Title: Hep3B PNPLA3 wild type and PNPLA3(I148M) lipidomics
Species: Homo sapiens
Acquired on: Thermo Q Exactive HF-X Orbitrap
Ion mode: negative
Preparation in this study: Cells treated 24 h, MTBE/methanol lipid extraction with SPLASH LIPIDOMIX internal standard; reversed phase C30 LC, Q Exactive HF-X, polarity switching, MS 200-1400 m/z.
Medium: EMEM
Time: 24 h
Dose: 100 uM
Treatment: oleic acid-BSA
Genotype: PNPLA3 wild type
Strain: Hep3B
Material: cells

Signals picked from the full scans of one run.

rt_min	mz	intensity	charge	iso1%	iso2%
19.84	248.9317	4.8e4	-	-	-
19.85	588.8975	1.1e5	-	-	-
19.85	333.9379	7.0e4	-	-	-
19.85	469.9130	4.7e4	-	-	-
19.85	624.8685	4.6e4	-	-	-
19.87	294.9502	2.7e5	-	-	-
19.87	859.5869	8.1e4	1	67	-
19.87	510.8812	5.2e4	-	-	-
19.87	859.6902	4.6e4	-	-	-
19.87	410.9514	4.0e4	-	-	-
19.89	813.5975	2.1e5	-	-	-
19.89	762.6013	9.2e4	-	-	-
19.89	793.6287	8.6e4	1	41	-
19.89	273.9803	6.0e4	-	-	-
19.89	798.6062	5.1e4	-	-	-
19.90	737.5809	6.7e4	-	-	-
19.90	695.6548	6.1e4	-	-	-
19.90	716.6170	4.2e4	-	-	-
19.92	1520.9822	4.2e4	-	-	-
19.92	514.4541	4.1e4	-	-	-
19.93	407.1686	8.5e4	-	-	-
19.93	728.0121	7.7e4	2	70	-
19.93	1613.9802	5.3e4	-	-	-
19.93	315.2538	4.1e4	-	-	-
19.95	593.5878	1.9e5	-	-	-
19.95	714.5028	5.9e4	-	-	-
19.95	1377.9775	5.7e4	1	68	-
19.96	250.9642	3.1e5	-	-	-
19.96	286.0267	2.3e5	-	-	-
19.96	222.8778	1.8e5	-	-	-
19.96	975.7661	1.4e5	1	79	-
19.96	430.0690	1.0e5	-	-	-
19.96	221.8784	9.0e4	-	-	-
19.96	570.5174	4.1e4	-	-	-
19.98	1478.0077	2.5e5	1	91	77
19.98	249.0364	1.2e5	-	-	-
19.98	949.7506	8.5e4	-	-	-
19.98	224.8798	7.7e4	-	-	-
19.98	218.8775	6.7e4	-	-	-
19.98	312.1719	4.3e4	-	-	-
19.98	928.8330	3.9e4	-	-	-
19.99	727.5106	9.5e4	-	-	-
19.99	1545.9936	8.3e4	1	86	-
19.99	954.8489	8.3e4	1	52	-
19.99	1519.9789	7.3e4	-	-	-
19.99	715.0041	3.9e4	2	128	-
19.99	328.9804	3.9e4	-	-	-
20.00	1482.0366	1.2e5	1	79	39
20.00	594.5913	1.0e5	-	-	-
20.00	850.7872	6.0e4	1	76	-
20.00	723.6856	4.2e4	-	-	-
20.00	330.0361	4.0e4	-	-	-
20.02	401.9254	5.0e4	-	-	-
20.02	271.2281	4.6e4	-	-	-
20.04	280.8983	5.3e4	-	-	-
20.04	1614.9836	4.4e4	-	-	-
20.05	621.6192	1.5e5	-	-	-
20.05	248.9689	6.5e4	-	-	-
20.05	715.6129	6.2e4	1	55	-
20.05	597.5455	5.7e4	-	-	-
20.05	226.9109	5.0e4	-	-	-
20.05	604.8722	4.2e4	-	-	-
20.07	813.5977	2.0e5	1	68	-
20.07	797.6022	9.0e4	1	54	-
20.07	736.5847	8.6e4	-	-	-
20.07	606.9480	4.8e4	-	-	-
20.07	625.5766	4.7e4	-	-	-
20.07	763.6035	4.6e4	-	-	-
20.07	679.6605	4.1e4	-	-	-
20.07	295.9523	4.0e4	-	-	-
20.08	274.9765	2.0e5	-	-	-
20.08	640.5949	7.4e4	-	-	-
20.08	296.8929	7.2e4	-	-	-
20.08	510.8813	5.6e4	-	-	-
20.08	364.8796	4.5e4	-	-	-
20.08	794.6319	4.1e4	-	-	-
20.08	203.9405	3.9e4	-	-	-
20.09	374.9065	8.9e4	-	-	-
20.09	656.8851	7.8e4	-	-	-
20.09	727.6483	4.6e4	-	-	-
20.11	385.9387	2.2e5	-	-	-
20.11	504.9361	2.0e5	-	-	-
20.11	402.9845	1.4e5	-	-	-
20.11	248.8914	1.3e5	-	-	-
20.11	470.9719	7.6e4	-	-	-
20.11	430.9285	5.0e4	-	-	-
20.11	369.9645	4.0e4	-	-	-
20.13	1444.0236	5.6e4	-	-	-
20.13	678.6854	5.0e4	-	-	-
20.13	300.9019	4.2e4	-	-	-
20.13	859.6903	4.0e4	-	-	-
20.13	522.9143	4.0e4	-	-	-
20.14	204.9699	1.8e5	-	-	-
20.14	348.9539	1.5e5	-	-	-
20.14	608.6069	8.8e4	-	-	-
20.14	942.8488	8.1e4	-	-	-
20.14	231.9851	5.3e4	-	-	-
20.14	506.9814	4.4e4	-	-	-
20.16	267.0099	1.5e5	-	-	-
20.17	248.8851	1.9e5	-	-	-
